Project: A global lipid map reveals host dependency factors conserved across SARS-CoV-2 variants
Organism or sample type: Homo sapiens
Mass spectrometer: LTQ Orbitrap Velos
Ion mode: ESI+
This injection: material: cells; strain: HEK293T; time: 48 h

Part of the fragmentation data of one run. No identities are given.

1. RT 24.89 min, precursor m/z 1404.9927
strong (>30%): 1404.9772
medium (5-30%): 1386.7418 1385.2556 1346.1293 1344.7500 1150.5217 1148.8562 848.6375 798.5773 796.8000

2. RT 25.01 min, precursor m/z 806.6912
strong (>30%): 184.0737
medium (5-30%): 186.0780 185.0772

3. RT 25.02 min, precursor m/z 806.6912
strong (>30%): 184.0215
medium (5-30%): 788.7751 787.6732 186.0203 185.0455

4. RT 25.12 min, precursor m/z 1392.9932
strong (>30%): 1333.2822 1069.1823 990.6842 878.3654 872.6084 871.6206 826.5303 641.3156 583.4347
medium (5-30%): 854.4031

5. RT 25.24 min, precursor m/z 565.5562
strong (>30%): 309.2601 297.2187 291.2639 253.1399 169.1632
medium (5-30%): 239.2657 197.1928 155.1259 141.1144 127.1388

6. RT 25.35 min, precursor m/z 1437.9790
strong (>30%): 589.5199 575.5043 274.9696
medium (5-30%): 1297.1362 603.5361 561.4904 256.9595 176.9922 97.1018
weak (<5%): 1187.3026

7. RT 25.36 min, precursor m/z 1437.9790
strong (>30%): 863.5110 849.4807 589.5490 575.5062
medium (5-30%): 877.5217 835.4612 603.5543 561.4905
weak (<5%): 875.5374 850.1802

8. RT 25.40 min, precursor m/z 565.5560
strong (>30%): 309.3212 297.2816 291.2957 281.2872
medium (5-30%): 547.5385 253.2699 239.2829 183.2324 169.1346 127.0790

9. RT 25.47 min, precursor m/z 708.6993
strong (>30%): 691.7546 690.5882 650.7101 632.7361
medium (5-30%): 648.5960 595.0813 585.7649 541.5694 361.3558 309.3027

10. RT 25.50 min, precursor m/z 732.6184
strong (>30%): 184.0739 120.9957
medium (5-30%): 674.6360 672.6277 193.0170 102.9852

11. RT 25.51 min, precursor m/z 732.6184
strong (>30%): 715.4868
medium (5-30%): 714.0876 672.6523
weak (<5%): 674.6936 463.3776 184.0162

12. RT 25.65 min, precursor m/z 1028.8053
strong (>30%): 1010.9275 1010.0424 998.8730 982.7750 968.7210 764.6158 504.4200
medium (5-30%): 970.6225 946.9432 746.4891

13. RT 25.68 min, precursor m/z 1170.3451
strong (>30%): 1154.1512 1152.9192 1136.1783 1103.4194 1029.8285 878.9286 470.3476 407.3611
medium (5-30%): 982.8588 914.6923

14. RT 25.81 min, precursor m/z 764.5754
strong (>30%): 746.5674 745.5810
medium (5-30%): 748.6422 747.5488 704.3441 663.5045
weak (<5%): 721.6405 706.5800 623.5519 479.5068

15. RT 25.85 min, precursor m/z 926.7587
strong (>30%): 926.7655 908.7736
medium (5-30%): 907.8549 868.3779 866.6100 743.7550 662.5537 644.5747 530.2767 504.3713

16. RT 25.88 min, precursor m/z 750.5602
strong (>30%): 732.7970 731.8148 707.7183 626.6698 507.5219 493.4540 479.5464 387.3182 364.3403 184.1159

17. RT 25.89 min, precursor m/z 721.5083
strong (>30%): 704.5488 703.7329 702.9427 397.3528 184.0780
medium (5-30%): 689.5529 663.7827 661.6663 580.6235 437.3541

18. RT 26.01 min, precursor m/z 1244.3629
strong (>30%): 1228.0381 1227.1882 896.6904
medium (5-30%): 1226.5581 1209.1479 1187.2247 1185.0461 1163.7319 937.9241 923.6217

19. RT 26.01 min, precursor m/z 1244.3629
strong (>30%): 1227.1301 1226.2478 896.7728
medium (5-30%): 1200.2175 1199.1244 1184.9299 1162.8971 1118.0181 904.1171 698.6249

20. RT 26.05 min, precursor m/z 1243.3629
strong (>30%): 1226.0696 1225.0637
medium (5-30%): 1224.0482 1184.7072 1183.6385 1171.7614 1161.0461 1159.0730 904.7120 903.6178

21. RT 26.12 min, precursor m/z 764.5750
strong (>30%): 746.5618 745.5668 547.4538 493.3573
medium (5-30%): 747.7113 706.6306 575.6090 521.4392 519.5007 465.3006

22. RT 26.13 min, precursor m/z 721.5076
strong (>30%): 703.6434 702.7491 663.5012 437.2726 397.4371 184.0884
medium (5-30%): 595.4157 581.6588 465.3526 464.3973

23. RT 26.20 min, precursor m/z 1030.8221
strong (>30%): 1030.8108
medium (5-30%): 1013.8059 1012.8550 1000.9820 970.7869 962.9598 948.8226 766.7195 508.3059 480.3451

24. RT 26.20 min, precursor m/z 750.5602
strong (>30%): 732.7094 731.8613 707.6634 692.5771 690.6672 663.6028 626.5883 364.3592
medium (5-30%): 493.4948 390.3934

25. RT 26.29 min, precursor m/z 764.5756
strong (>30%): 746.6469 745.6890 521.5118 493.4708
medium (5-30%): 549.5389 547.6274 519.4818 507.5773 491.4410 465.4821

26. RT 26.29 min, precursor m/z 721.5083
strong (>30%): 703.8643 702.8307 437.4299 184.0918
medium (5-30%): 663.4664 623.7060 605.6164 595.4254 465.4645 397.4312

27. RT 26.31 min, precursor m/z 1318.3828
strong (>30%): 1301.2385 1267.1566 1251.9261 982.9761 791.7680
medium (5-30%): 1187.0315 872.9410

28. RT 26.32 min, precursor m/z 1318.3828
strong (>30%): 1300.2588 1012.5529 877.7196 815.4922 782.8410 715.9242 701.7146 639.3017
medium (5-30%): 1061.9941 827.6890

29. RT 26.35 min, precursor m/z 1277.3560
strong (>30%): 1261.2278 1260.2388 505.1906 503.3270 431.1520 430.0511 429.1252 356.0486 355.0861
medium (5-30%): 326.6956

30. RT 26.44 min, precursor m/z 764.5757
strong (>30%): 764.5817 746.5911 745.5932
medium (5-30%): 663.6558 547.4355 521.5275 519.5586 507.4385 493.4652 467.4195
